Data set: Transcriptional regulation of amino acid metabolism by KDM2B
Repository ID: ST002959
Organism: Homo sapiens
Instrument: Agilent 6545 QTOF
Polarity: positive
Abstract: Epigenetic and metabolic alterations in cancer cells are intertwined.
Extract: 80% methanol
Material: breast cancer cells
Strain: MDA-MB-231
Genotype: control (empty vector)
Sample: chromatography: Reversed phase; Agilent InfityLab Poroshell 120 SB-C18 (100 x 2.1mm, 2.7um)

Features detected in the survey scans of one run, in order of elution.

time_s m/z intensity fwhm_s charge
77 233.0629 2.3e5 8 -
77 489.1144 2.0e5 3 -
78 115.0367 1.4e6 5 -
78 205.0814 9.9e5 3 -
78 235.0920 8.9e5 5 -
78 312.7818 5.6e5 6 -
78 227.0632 5.5e5 3 -
78 257.0741 5.1e5 4 -
78 362.9848 3.9e5 10 -
78 218.1132 2.7e5 3 -
78 474.0362 2.2e5 6 -
78 913.9486 2.2e5 3 -
78 262.1028 2.1e5 3 -
78 426.0065 7.2e5 9 -
78 354.0763 6.8e5 7 1
78 292.1012 4.7e5 7 -
78 447.9884 4.5e5 5 -
78 374.7815 4.1e5 9 -
78 196.0729 3.8e5 5 -
78 173.0417 3.2e5 7 -
78 105.0034 3.1e5 11 -
78 384.9667 2.9e5 7 -
78 406.9483 2.7e5 6 -
78 364.0368 2.2e5 4 -
78 892.2885 1.8e5 4 -
78 328.7557 1.7e5 6 -
78 1054.3394 1.7e5 4 -
79 185.0417 1.4e6 5 -
79 222.0965 7.8e5 6 -
79 337.1595 7.3e5 5 1
79 141.0655 6.7e5 3 -
79 277.0890 4.6e5 5 -
79 163.0598 4.5e5 13 -
79 212.9530 4.2e5 10 -
79 302.0374 3.8e5 5 -
79 260.0524 3.5e5 5 -
79 98.0604 3.1e5 8 -
79 217.9926 2.8e5 3 -
79 315.9692 2.3e5 4 -
79 304.9444 2.3e5 3 -
79 253.9693 2.2e5 3 -
79 342.9704 2.0e5 3 -
79 851.9473 1.9e5 8 -
79 412.0351 1.7e5 6 -
80 223.0122 8.3e5 3 -
80 150.1121 5.6e5 3 -
80 119.0187 4.5e5 5 -
80 280.9706 3.4e5 4 -
80 167.0313 3.0e5 7 -
80 228.0212 2.8e5 4 -
80 320.9881 2.2e5 2 -
80 113.0348 1.8e5 4 -
80 275.9510 1.6e5 5 -
80 209.0585 1.4e6 4 -
80 470.9540 3.8e5 6 -
80 427.0951 3.5e5 4 -
80 186.0766 3.2e5 6 -
80 234.9351 2.2e5 5 -
80 348.0823 2.1e5 5 -
80 264.8519 2.0e5 5 -
80 266.8490 1.9e5 5 -
80 226.0684 1.6e5 3 -
81 216.9225 8.4e5 5 -
81 285.0684 4.1e5 9 -
81 241.0788 4.1e5 5 -
81 226.9510 3.6e5 5 -
81 214.9686 3.4e5 6 -
81 178.0706 2.9e5 7 -
82 204.0861 1.6e6 7 -
82 263.0865 1.1e6 5 -
82 134.0268 9.3e5 3 -
82 192.0863 8.3e5 3 -
82 731.9911 7.8e5 6 1
82 448.9723 7.2e5 6 -
82 793.9931 6.6e5 8 1
82 772.0101 6.3e5 9 -
82 668.0253 5.1e5 7 1
82 255.0967 5.1e5 5 -
82 663.0417 5.0e5 3 -
82 244.8956 3.8e5 6 -
82 750.0295 3.6e5 10 -
82 232.0243 3.6e5 7 -
82 789.9500 3.3e5 6 -
82 633.0072 2.9e5 4 -
82 393.0526 2.2e5 5 -
82 181.9869 2.1e5 7 -
82 791.9480 1.9e5 5 -
82 663.5436 1.9e5 3 -
83 175.0896 1.1e6 8 -
83 406.1314 1.1e6 3 -
83 330.1391 9.6e5 4 -
83 426.9902 9.4e5 15 -
83 163.9763 8.5e5 6 -
83 625.1140 6.3e5 7 1
83 189.0729 5.5e5 3 -
83 589.0430 4.2e5 7 -
83 611.0265 4.1e5 7 -
83 351.0685 4.0e5 3 -
83 242.0630 3.8e5 6 -
83 690.0093 3.7e5 5 -
83 641.0614 3.5e5 3 2
83 646.0452 2.6e5 5 -
83 652.5532 2.4e5 3 -
83 527.1583 2.2e5 5 -
83 384.1492 2.0e5 4 -
83 295.1017 2.0e5 3 -
83 199.1801 1.9e5 5 -
83 246.0901 5.7e5 3 -
83 573.9491 5.2e5 10 -
83 187.1260 4.6e5 11 -
83 365.1046 4.3e5 3 -
83 568.1835 3.9e5 6 -
83 190.1184 3.7e5 3 -
83 357.2489 2.3e5 5 -
83 730.2373 2.1e5 4 -
84 238.0375 1.2e6 5 -
84 569.9767 7.0e5 5 1
84 344.0674 6.6e5 4 -
84 254.6065 6.5e5 5 -
84 368.0219 3.8e5 3 -
84 200.1755 3.1e5 8 -
84 264.1368 3.0e5 4 -
84 604.0421 2.9e5 4 -
84 459.1736 2.4e5 3 -
84 1079.0806 2.2e5 3 -
84 508.2078 1.6e5 4 -
85 231.0969 1.2e6 3 -
85 582.0614 9.3e5 4 1
85 215.0454 7.8e5 3 -
85 381.1490 7.5e5 3 -
85 382.1337 6.6e5 3 -
85 314.0841 5.9e5 3 -
85 751.0877 5.7e5 3 -
85 290.1338 5.7e5 3 -
85 216.6313 5.6e5 3 -
85 139.0864 5.6e5 13 -
85 333.1760 5.3e5 4 -
85 345.0515 5.1e5 3 -
85 103.0392 4.7e5 18 -
85 254.1329 4.1e5 3 -
85 1057.0981 3.5e5 3 -
85 286.1041 3.5e5 3 -
85 921.0125 3.5e5 3 -
85 343.2335 3.3e5 5 -
85 301.0515 3.1e5 3 -
85 442.1547 3.0e5 4 -
85 274.0917 3.0e5 3 -
85 292.1019 2.8e5 4 -
85 753.5583 2.7e5 3 -
85 110.0602 2.7e5 52 -
85 507.2582 2.6e5 5 -
85 764.5515 2.4e5 3 -
85 416.1425 2.3e5 3 -
85 1035.1164 2.3e5 3 -
85 165.1126 2.2e5 3 -
85 338.1002 2.1e5 3 -
85 440.0964 2.1e5 3 -
85 532.1860 1.8e5 3 -
85 327.0072 1.7e5 12 -
85 362.0142 1.7e5 3 -
85 114.0914 1.4e6 3 -
85 206.1020 1.4e6 3 1
85 228.0975 1.2e6 3 -
85 134.0808 1.1e6 3 -
85 899.0263 1.1e6 3 1
85 176.0912 1.1e6 4 -
85 222.9971 1.1e6 3 -
85 577.9655 9.8e5 4 1
85 526.9524 9.6e5 6 1
85 161.1280 9.0e5 3 -
85 306.1293 7.5e5 4 -
85 210.0425 7.0e5 5 -
85 871.0617 6.8e5 3 -
85 547.9958 6.3e5 4 -
85 957.0146 5.6e5 3 1
85 268.6094 5.1e5 4 -
85 363.1865 5.1e5 3 -
85 935.0292 4.9e5 3 -
85 259.0922 4.6e5 3 -
85 236.1491 3.9e5 3 -
85 308.0909 3.9e5 4 -
85 549.9716 3.8e5 4 -
85 217.1179 3.6e5 3 -
85 663.5312 3.5e5 3 2
85 674.5233 3.5e5 3 -
85 978.9940 2.7e5 4 -
85 473.1195 2.6e5 3 -
85 232.1283 2.5e5 3 -
85 388.0304 2.4e5 3 -
85 703.5158 2.2e5 3 -
85 237.0533 2.1e5 3 -
85 307.1135 1.8e5 3 -
85 320.1078 1.7e5 5 -
85 526.0128 1.6e5 5 -
86 199.0321 1.4e6 3 -
86 249.1072 1.2e6 5 -
86 177.0504 1.0e6 3 1
86 893.0437 6.8e5 3 -
86 214.0892 4.7e5 8 -
86 319.0171 4.6e5 3 -
86 260.1125 4.1e5 3 -
86 671.5310 3.7e5 2 -
86 414.4195 3.4e5 25 -
86 361.1714 2.6e5 3 -
86 97.7309 2.5e5 5 -
86 484.1152 2.2e5 3 -
86 304.1500 2.1e5 3 -
86 915.0256 2.1e5 3 -
87 487.9953 1.6e6 5 1
87 280.1380 1.4e6 4 1
87 152.0550 1.2e6 4 -
87 551.9652 1.2e6 10 1
87 348.1391 1.1e6 3 -
87 172.9842 1.1e6 4 -
87 744.0803 1.0e6 4 1
87 628.0035 7.0e5 3 -
87 372.5443 6.6e5 4 2
87 774.0525 5.7e5 2 1
87 250.0852 5.4e5 3 -
87 766.0627 3.4e5 4 1
87 752.0697 3.1e5 3 -
87 135.0802 3.0e5 6 -
87 197.0529 2.9e5 3 -
87 796.0333 2.7e5 3 -
87 665.9824 2.5e5 3 -
87 499.1156 2.3e5 3 -
87 293.1696 2.3e5 4 -
87 383.5350 2.1e5 4 -
87 643.9977 1.8e5 3 -
87 113.0346 1.7e5 13 -
87 615.9730 1.6e5 5 -
87 391.1812 1.6e5 3 -
87 614.9695 1.6e5 3 -
87 205.1177 1.5e6 4 -
87 484.2756 1.5e6 4 1
87 369.0063 1.4e6 4 1
87 334.9954 1.2e6 3 1
87 194.9662 8.7e5 3 -
87 342.0695 8.5e5 3 -
87 356.9769 5.9e5 3 -
87 313.0138 4.9e5 3 -
87 481.0464 4.8e5 3 -
87 215.0155 4.6e5 3 -
87 503.0290 4.4e5 3 -
87 276.9688 3.7e5 4 -
87 97.0287 3.7e5 7 -
87 327.0846 3.4e5 3 -
87 525.0106 2.8e5 3 -
87 234.9530 2.7e5 4 -
87 437.1329 2.6e5 5 -
87 694.9347 2.1e5 3 -
87 350.9689 1.8e5 3 -
88 112.0505 1.4e6 3 -
88 114.0662 6.2e5 32 -
88 298.9504 5.4e5 4 -
88 299.0839 5.0e5 7 -
88 469.1051 3.9e5 3 -
88 236.9506 2.4e5 5 -
88 331.2700 2.3e5 6 -
88 349.0664 2.1e5 3 -
88 467.1357 2.0e5 5 -
88 509.9772 1.8e5 3 -
88 218.9809 1.7e5 3 -
89 156.1017 5.6e5 3 -
89 266.0742 5.5e5 3 -
89 258.9326 3.8e5 5 -
89 320.9327 2.0e5 3 -
89 89.0794 1.9e5 18 -
89 229.0250 6.3e5 3 -
89 216.0298 6.3e5 3 -
89 186.0159 5.9e5 4 -
89 207.0428 5.7e5 3 -
89 222.9140 4.5e5 5 -
89 310.0514 3.8e5 3 -
89 176.0373 3.1e5 3 -
89 249.9820 2.2e5 3 -
89 290.0004 1.8e5 3 -
89 451.1483 1.6e5 11 -
90 164.9296 8.6e5 5 -
90 198.0967 4.1e5 10 -
90 235.6335 3.3e5 5 -
90 185.0417 3.1e5 6 -
90 203.2224 2.8e5 4 -
90 304.1609 2.5e5 3 -
90 216.9225 2.3e5 3 -
90 269.0797 2.2e5 3 -
90 226.9509 1.8e5 5 -
91 200.9318 9.1e5 8 -
91 259.0883 6.6e5 3 2
91 227.0632 6.1e5 3 -
91 217.0678 6.1e5 3 -
91 422.0356 5.5e5 16 -
91 212.1123 3.6e5 3 -
91 260.1963 3.5e5 5 -
91 138.9062 2.5e5 5 -
91 225.0355 2.3e5 3 -
91 175.0895 1.4e6 19 -
91 606.9185 9.8e5 14 -
91 530.1520 8.6e5 3 -
91 173.0917 4.5e5 5 -
91 197.0528 2.7e5 5 -
91 391.1925 2.6e5 3 -
91 327.0073 2.3e5 8 -
91 552.1341 2.2e5 3 -
91 255.5860 2.2e5 4 -
91 237.9907 2.2e5 4 -
91 377.2022 1.6e5 4 -
92 226.1042 5.7e5 4 -
92 330.1304 4.3e5 4 -
92 246.1444 4.3e5 4 -
92 288.1951 2.3e5 18 -
92 292.1493 2.1e5 3 -
92 220.0080 2.1e5 6 -
92 218.0549 1.9e5 3 -
92 383.1640 1.7e5 3 -
93 322.1061 9.6e5 5 -
93 386.0248 7.9e5 3 -
93 468.0284 7.5e5 4 -
93 251.0691 7.2e5 6 -
93 739.0960 5.1e5 3 -
93 490.0114 4.8e5 4 -
93 230.1130 3.6e5 6 -
93 408.0071 2.9e5 3 -
93 433.3299 2.4e5 16 1
93 522.0878 2.2e5 4 -
93 187.0208 2.1e5 5 -
93 511.9918 2.0e5 4 -
93 877.0453 2.0e5 5 -
93 725.1661 1.9e5 5 -
93 791.0934 1.8e5 4 -
93 797.0784 1.7e5 3 -
93 717.1151 1.6e6 3 1
93 190.9924 1.5e6 6 -
93 257.1464 3.8e5 3 -
93 625.0812 3.6e5 3 -
93 538.0552 3.4e5 4 -
93 405.1972 2.6e5 3 -
93 273.0512 2.4e5 5 -
93 313.1141 2.3e5 3 -
93 499.1150 2.1e5 5 -
93 296.0285 2.0e5 3 -
93 344.0882 1.8e5 5 -
93 368.1476 1.8e5 3 -
93 250.0611 1.7e5 3 -
94 203.1387 1.4e6 6 -
94 279.1541 7.0e5 3 -
94 590.0886 6.7e5 5 1
94 169.0102 5.7e5 4 -
94 164.0915 4.0e5 20 -
94 612.0697 3.2e5 4 -
94 855.0650 2.9e5 4 -
94 685.1653 2.8e5 2 -
94 87.0808 2.6e5 21 -
94 212.9741 2.0e5 7 -
94 263.0867 1.7e5 5 -
94 261.1438 1.7e5 3 -
94 95.0164 1.6e5 4 -
95 219.1332 1.5e6 4 1
95 306.1650 9.4e5 3 1
95 374.0412 7.0e5 5 -
95 412.0407 5.5e5 4 -
95 126.0546 4.9e5 6 -
95 158.9638 3.9e5 4 -
95 592.9401 2.4e5 12 -
95 483.9914 1.9e5 14 -
95 166.0859 1.7e5 16 -
96 144.0653 1.1e6 5 -
96 178.0856 7.5e5 5 -
96 290.1336 7.2e5 3 -
96 227.0420 5.9e5 3 -
96 382.0648 3.4e5 3 -
96 176.0915 2.1e5 3 -
96 309.8926 2.1e5 9 -
96 83.0496 2.0e5 6 -
96 386.0462 1.6e6 3 -
96 234.1440 1.2e6 3 -
96 163.9762 1.1e6 11 -
96 150.9685 6.6e5 14 -
96 179.0633 5.6e5 5 -
96 104.1071 5.5e5 5 -
96 134.9962 3.3e5 12 -
96 376.0380 2.5e5 5 -
96 141.9584 2.0e5 8 -
97 352.0546 1.5e6 2 -
97 150.0546 1.0e6 3 -
97 228.0974 7.8e5 3 -
97 132.9581 5.4e5 14 -
97 181.9867 3.4e5 10 -
97 380.1118 2.3e5 3 -
98 300.1195 3.0e5 3 -
98 346.0460 1.6e6 9 -
98 671.1473 1.1e6 3 1
98 993.1784 6.9e5 3 1
98 944.2372 4.5e5 6 -
98 215.0807 4.1e5 3 -
98 354.0951 3.9e5 9 -
98 190.1068 3.7e5 7 -
98 653.1269 3.7e5 7 -
98 429.1537 2.9e5 3 -
98 958.2197 2.8e5 5 -
